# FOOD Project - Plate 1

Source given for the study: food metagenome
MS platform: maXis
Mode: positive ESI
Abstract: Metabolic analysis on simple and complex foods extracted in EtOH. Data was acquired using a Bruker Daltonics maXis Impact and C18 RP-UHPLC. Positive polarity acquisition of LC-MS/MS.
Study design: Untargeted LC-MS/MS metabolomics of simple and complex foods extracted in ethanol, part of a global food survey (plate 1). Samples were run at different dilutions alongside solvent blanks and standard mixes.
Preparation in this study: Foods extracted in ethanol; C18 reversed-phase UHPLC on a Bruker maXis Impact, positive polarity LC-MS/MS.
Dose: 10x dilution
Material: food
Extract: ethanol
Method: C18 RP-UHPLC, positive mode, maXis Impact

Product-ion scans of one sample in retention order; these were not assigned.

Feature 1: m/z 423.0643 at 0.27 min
185.042:23 203.053:65 204.056:5 365.107:100 366.110:14 367.106:3

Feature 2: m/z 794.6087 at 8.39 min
146.982:2 184.074:100 185.076:6 352.286:2 605.549:11 606.553:25 607.562:8 608.559:2 794.605:9

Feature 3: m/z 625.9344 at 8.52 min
89.060:2 133.087:4 333.188:2 393.967:3 455.983:3 475.990:2 478.989:3 540.002:6 541.006:6 558.017:3 559.016:3 622.028:25 623.033:100 624.031:19

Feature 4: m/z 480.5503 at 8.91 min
478.533:5 480.552:100

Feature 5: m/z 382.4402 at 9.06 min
382.387:5 382.443:100

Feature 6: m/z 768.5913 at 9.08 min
146.982:7 184.074:100 185.077:6 561.526:4 707.499:12 708.501:6 766.572:12 768.587:7

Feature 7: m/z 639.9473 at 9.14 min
85.103:36 89.060:71 133.087:100 144.079:71 166.090:84 177.111:91 188.102:31 283.261:76 637.433:34

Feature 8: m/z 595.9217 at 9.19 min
89.060:77 133.087:100 144.077:56 166.087:54 177.112:68 310.315:47

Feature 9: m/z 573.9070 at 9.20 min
89.059:66 133.087:100 166.089:53 177.114:82 377.223:47

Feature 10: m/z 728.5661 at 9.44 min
117.091:2 157.125:2 175.133:3 184.073:100 185.078:3 294.316:3 307.301:5 337.274:37 338.277:11 339.290:14 365.306:2 392.293:6 587.542:3 588.545:3 589.552:2 591.546:2 714.736:2 724.990:3 725.242:4 725.488:3 725.750:3

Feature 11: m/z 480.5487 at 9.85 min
464.513:4 480.551:100

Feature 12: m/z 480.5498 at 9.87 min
254.285:9 480.551:100

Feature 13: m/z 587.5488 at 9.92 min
587.420:2 587.549:100

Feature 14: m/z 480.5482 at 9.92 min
254.284:4 480.551:100

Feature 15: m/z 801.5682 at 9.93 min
99.080:38 108.086:28 115.075:26 117.090:30 157.123:22 175.135:53 184.075:100 186.125:41 380.247:35 389.249:35 409.265:44 438.294:41 438.788:28 447.295:34 467.304:24 467.817:21 496.331:37 504.345:29 505.339:22 525.352:49 525.860:21 563.375:21 583.399:23 641.430:22 679.453:24 737.501:29 738.505:24 795.536:23

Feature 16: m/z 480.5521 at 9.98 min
464.518:5 480.549:100

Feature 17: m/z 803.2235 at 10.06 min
87.044:7 99.080:8 117.090:13 157.125:12 175.133:8 233.174:11 351.225:9 389.254:7 409.268:10 438.286:13 438.792:10 447.297:9 467.309:16 496.335:14 496.831:11 505.332:6 525.352:11 525.860:11 554.373:14 554.873:7 563.378:7 612.411:11 621.415:12 641.433:6 679.460:7 737.508:7 795.545:12 803.223:100

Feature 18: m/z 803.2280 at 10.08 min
117.091:9 157.124:11 175.134:15 186.124:8 215.144:7 233.177:12 313.196:7 351.228:7 380.249:13 389.247:12 409.270:9 438.290:12 438.792:10 447.295:7 467.305:14 467.803:9 496.330:17 496.836:14 504.353:7 505.337:10 525.354:13 525.845:7 554.375:9 563.381:8 612.420:10 737.502:8 799.547:9 803.222:100

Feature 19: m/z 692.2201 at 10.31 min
87.047:6 89.060:6 108.085:6 115.074:11 157.121:9 175.133:12 186.130:7 313.202:8 409.268:17 411.269:9 431.282:13 433.279:10 438.285:7 460.308:6 467.316:10 496.334:8 496.836:8 519.335:7 525.348:7 525.849:7 547.360:6 551.334:6 554.375:7 583.398:9 642.435:6 667.417:7 679.467:9 692.220:100

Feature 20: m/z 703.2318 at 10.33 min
115.075:6 117.091:11 133.084:10 175.130:11 233.179:10 305.158:6 380.245:8 389.249:12 396.236:8 409.269:10 438.288:6 447.290:16 465.300:8 467.311:10 496.328:8 505.330:8 511.335:6 554.372:10 554.874:6 570.365:9 583.892:9 612.425:10 621.410:8 628.409:6 657.934:6 700.006:6 701.431:18 703.226:100

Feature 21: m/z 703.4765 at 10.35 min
87.043:10 117.089:9 175.135:17 186.127:9 233.177:10 305.157:10 342.222:9 380.247:10 389.252:11 438.295:10 454.277:10 467.311:12 495.319:9 496.830:10 505.333:9 506.334:9 525.351:13 525.853:20 526.346:8 541.349:12 570.365:9 583.395:11 583.896:10 657.446:13 661.453:9 679.457:10 701.431:16 703.478:100

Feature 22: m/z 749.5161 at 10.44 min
87.043:77 108.087:59 117.091:100 144.079:60 146.096:72 157.122:57 175.136:59 193.111:64 233.172:91 409.269:73 467.813:69 518.342:66 525.351:78 540.864:85 576.378:85 583.393:94 612.926:71 621.412:85 641.933:80 679.460:68 714.482:68 722.507:65 723.475:78 737.499:87 747.255:68

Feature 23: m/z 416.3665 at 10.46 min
122.071:6 123.080:5 135.005:5 150.068:33 151.075:100 152.080:22 177.089:9 191.107:18 416.364:20

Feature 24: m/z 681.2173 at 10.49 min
108.086:6 115.076:6 117.094:9 137.107:6 175.136:7 313.205:6 380.245:7 409.265:7 417.269:5 426.277:7 433.286:6 438.289:10 447.298:10 460.305:6 496.321:7 507.332:6 516.358:6 525.352:13 526.352:8 547.367:7 554.373:8 555.356:9 583.398:9 593.392:5 605.406:5 612.416:7 679.459:14 681.212:100

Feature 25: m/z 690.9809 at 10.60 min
108.086:48 115.075:47 117.088:68 175.134:66 233.175:48 351.223:53 409.770:43 429.278:52 432.278:50 438.289:100 438.785:44 439.291:60 447.293:69 461.304:61 467.812:50 490.313:55 496.329:78 519.334:56 525.349:67 554.373:74 563.370:45 577.879:47 583.401:56 606.397:44 612.405:47 621.417:74 641.444:56 681.461:49

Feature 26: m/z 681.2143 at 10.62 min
115.076:5 117.091:9 133.086:6 177.112:6 233.171:7 313.192:5 333.188:5 373.231:5 380.240:5 409.265:6 410.261:9 438.286:9 439.276:5 467.311:13 467.809:6 489.322:7 496.336:12 525.847:6 555.354:5 563.373:6 584.380:8 584.885:6 612.405:6 612.913:5 642.929:6 671.441:8 679.463:6 681.212:100

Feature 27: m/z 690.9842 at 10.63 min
157.103:43 233.175:51 345.209:40 373.237:39 374.229:38 380.246:68 409.261:45 438.289:100 438.788:44 447.293:39 467.309:45 467.818:63 489.321:48 490.304:58 496.321:45 496.836:48 519.333:42 525.354:42 525.864:41 554.366:46 577.379:38 583.395:85 583.894:47 606.393:39 612.420:39 641.434:43 664.445:55 667.423:48

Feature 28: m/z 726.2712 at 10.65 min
115.073:51 117.090:97 133.084:90 157.122:45 175.133:100 177.109:50 302.209:53 319.175:54 387.252:59 425.263:45 433.266:46 438.281:54 446.283:70 447.287:57 475.308:81 511.335:63 526.348:45 555.356:53 562.373:69 621.403:68 623.400:66 665.440:65 671.467:56

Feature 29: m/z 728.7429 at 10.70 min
99.081:8 117.089:7 133.087:5 144.079:6 175.132:4 233.173:7 361.215:5 371.247:5 391.230:6 409.778:5 411.930:5 438.293:7 461.301:6 467.308:5 475.313:5 496.325:5 525.353:8 535.341:5 540.361:4 547.356:5 584.394:5 643.429:4 679.456:6 686.440:5 692.476:5 725.299:5 725.487:11 728.747:100

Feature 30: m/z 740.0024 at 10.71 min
81.030:8 117.092:14 175.133:12 186.124:9 233.176:13 351.225:7 380.240:8 389.242:8 431.281:9 431.780:9 433.269:9 438.285:8 467.325:7 467.819:7 489.322:13 496.325:10 496.825:7 525.348:11 525.850:10 554.373:14 555.862:9 576.386:7 591.392:7 671.470:8 679.464:7 699.982:7 737.493:7 740.004:100

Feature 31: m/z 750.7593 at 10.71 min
87.045:7 144.076:5 157.123:6 175.134:7 409.267:6 438.292:8 467.316:6 467.812:6 496.838:6 525.352:10 525.858:6 554.374:5 554.872:8 576.376:5 576.896:5 612.413:5 665.415:5 669.410:8 694.457:5 723.478:11 723.962:5 748.497:9 748.696:6 750.757:100

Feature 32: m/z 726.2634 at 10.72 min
115.076:48 117.092:100 133.087:50 175.134:79 186.123:61 233.174:56 389.249:40 389.730:40 401.919:41 410.265:46 424.276:46 446.285:49 453.292:39 454.292:40 468.304:76 482.312:62 511.834:41 525.350:42 562.372:42 577.369:50 606.916:39 618.402:45 621.418:41 627.415:40 649.436:74 651.417:63 706.746:39 709.464:54

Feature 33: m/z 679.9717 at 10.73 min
99.080:45 135.003:48 244.168:48 371.240:44 380.244:75 381.237:47 391.219:53 397.256:42 409.267:91 410.257:100 447.295:55 460.301:43 467.313:94 467.803:53 493.994:45 496.320:59 497.325:65 505.340:58 525.345:93 554.366:51 555.369:44 583.391:98 583.883:45 584.385:49 584.886:75 621.410:77 671.455:70 678.453:61

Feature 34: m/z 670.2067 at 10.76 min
117.090:8 133.087:6 177.119:5 255.159:11 409.276:8 417.268:9 438.288:7 447.296:6 467.311:9 475.305:6 496.337:7 518.345:6 518.858:5 525.346:7 554.367:6 563.367:6 591.384:7 670.207:100

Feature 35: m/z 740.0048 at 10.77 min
117.091:9 157.122:5 175.133:8 233.173:7 402.260:6 409.265:11 411.247:7 467.313:9 467.815:6 487.328:5 496.325:6 518.343:7 519.340:5 525.349:11 554.362:7 554.877:9 576.389:6 577.391:5 583.407:6 599.396:7 612.402:6 613.410:6 679.462:8 728.488:9 728.741:7 730.487:7 737.494:6 740.000:100

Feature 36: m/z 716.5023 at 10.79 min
133.084:73 157.124:50 173.100:49 460.311:67 467.304:47 482.310:100 511.339:81 523.352:55 526.845:61 540.349:60 577.383:48 598.897:54 613.407:79 670.458:59 713.982:55 714.078:71 714.988:64

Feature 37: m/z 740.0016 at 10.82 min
117.091:8 157.101:11 157.124:9 360.217:6 380.244:8 393.211:8 409.260:10 429.291:7 431.774:7 438.284:6 447.293:9 455.950:7 467.314:17 487.313:6 493.663:7 496.839:8 498.308:9 514.000:8 525.350:10 525.850:7 554.370:13 556.353:8 583.391:12 612.415:11 621.400:6 729.002:7 737.501:14 740.001:100

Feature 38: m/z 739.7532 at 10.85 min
87.044:7 99.081:7 115.075:5 117.091:5 175.133:9 215.144:6 380.248:6 402.760:5 431.785:5 438.279:5 440.282:5 460.310:5 467.311:7 467.814:10 479.978:6 489.322:6 505.334:7 525.351:10 547.368:6 583.391:6 612.415:5 625.384:5 641.431:5 643.401:7 699.471:6 701.468:6 728.508:7 739.750:100

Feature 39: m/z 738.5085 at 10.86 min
117.089:77 157.123:54 175.133:70 233.175:60 371.238:49 380.241:75 409.270:100 435.296:64 438.796:68 441.290:52 467.812:52 476.304:49 489.325:49 493.657:57 496.331:60 513.008:48 525.351:83 554.370:90 576.385:62 612.414:84 621.418:57 636.324:48 642.445:62 717.740:55 717.982:52 735.746:62 736.004:55 736.256:65

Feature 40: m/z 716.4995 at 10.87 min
117.092:93 157.121:80 177.114:68 186.124:74 233.176:100 475.316:58 525.345:62 534.354:58 555.357:64 591.394:69 627.426:60 714.001:57 714.486:64

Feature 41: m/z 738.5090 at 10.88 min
99.079:54 117.092:48 133.085:63 175.135:50 322.204:44 359.222:39 380.754:41 382.225:47 389.252:41 409.264:42 417.262:46 467.304:47 496.327:100 505.317:57 525.352:55 525.850:41 563.372:79 583.398:67 583.895:49 612.417:43 613.431:39 641.435:48 643.418:41 672.429:48 679.457:74 701.448:50 717.740:58 735.751:65

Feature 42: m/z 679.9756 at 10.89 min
117.092:66 175.133:61 186.123:82 351.230:62 380.249:86 409.271:64 409.757:73 410.259:66 438.297:84 438.790:71 439.279:78 460.304:89 467.319:90 467.807:56 468.302:80 496.332:100 507.311:61 517.323:54 526.342:56 554.376:90 554.884:95 555.361:84 583.378:58 613.417:70 670.448:75 671.445:59 678.251:77 678.453:56

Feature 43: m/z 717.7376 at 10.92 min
89.061:4 99.081:7 115.075:4 117.091:7 135.001:4 157.122:5 255.154:4 403.245:4 419.268:4 431.271:3 446.287:3 482.316:4 490.312:3 525.352:4 526.347:4 540.358:4 562.366:5 569.375:4 584.391:4 585.375:5 591.396:4 598.908:4 605.400:4 606.407:4 635.420:4 642.434:5 649.432:4 717.736:100

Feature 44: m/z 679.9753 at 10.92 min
117.090:59 350.215:46 380.246:59 389.254:61 391.231:39 409.278:49 409.771:74 416.937:44 438.287:77 438.792:100 447.294:52 449.283:47 467.309:50 496.325:40 525.344:50 525.844:43 555.367:66 555.872:75 556.871:41 584.382:69 584.889:49 612.413:63 612.917:60 613.405:71 621.412:46 641.930:47 670.972:43

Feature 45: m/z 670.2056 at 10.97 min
351.230:4 359.223:3 371.246:4 373.244:3 388.249:3 389.249:5 409.261:5 409.774:3 417.268:5 424.276:3 438.288:7 438.786:3 453.297:3 463.290:3 467.305:7 489.320:4 525.360:4 533.354:4 540.363:3 554.373:6 554.870:4 562.369:5 564.376:3 579.375:3 591.391:5 612.402:3 670.206:100

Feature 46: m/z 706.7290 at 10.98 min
117.090:5 431.292:5 435.952:7 438.280:5 453.298:6 554.379:8 576.393:5 651.429:6 670.460:7 678.968:5 703.220:8 703.492:6 703.940:6 706.731:100

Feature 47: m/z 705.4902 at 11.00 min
117.089:66 387.251:53 395.252:57 417.276:45 446.289:62 453.302:54 482.319:46 504.327:56 554.873:45 620.412:62 681.442:51 702.974:49 703.231:91 703.477:100

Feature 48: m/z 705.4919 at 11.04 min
117.089:55 233.177:52 377.217:50 453.288:51 504.330:65 511.342:72 583.398:66 670.200:73 702.975:62 703.227:55 703.478:100 703.970:49

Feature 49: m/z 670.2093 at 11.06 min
103.077:4 380.250:4 409.278:5 438.283:4 439.300:3 446.291:4 453.290:3 467.314:4 467.816:4 496.330:6 504.326:5 505.333:4 525.343:6 533.351:4 547.870:4 554.374:5 562.377:4 569.373:4 583.404:3 670.208:100

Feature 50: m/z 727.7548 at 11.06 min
87.044:50 117.092:100 349.179:59 380.249:58 389.230:53 402.257:64 409.269:66 447.285:64 467.313:74 467.815:53 493.321:66 496.332:95 505.332:97 525.337:76 534.343:46 554.375:50 563.367:89 581.354:50 583.405:53 583.894:49 612.920:63 621.395:85 651.430:54 670.451:55 670.974:56 679.453:49 706.950:47 725.521:52

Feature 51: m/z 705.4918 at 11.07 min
117.089:52 175.133:63 416.269:48 417.265:67 424.283:63 424.779:48 438.290:50 475.310:100 533.348:54 612.425:50 703.210:51
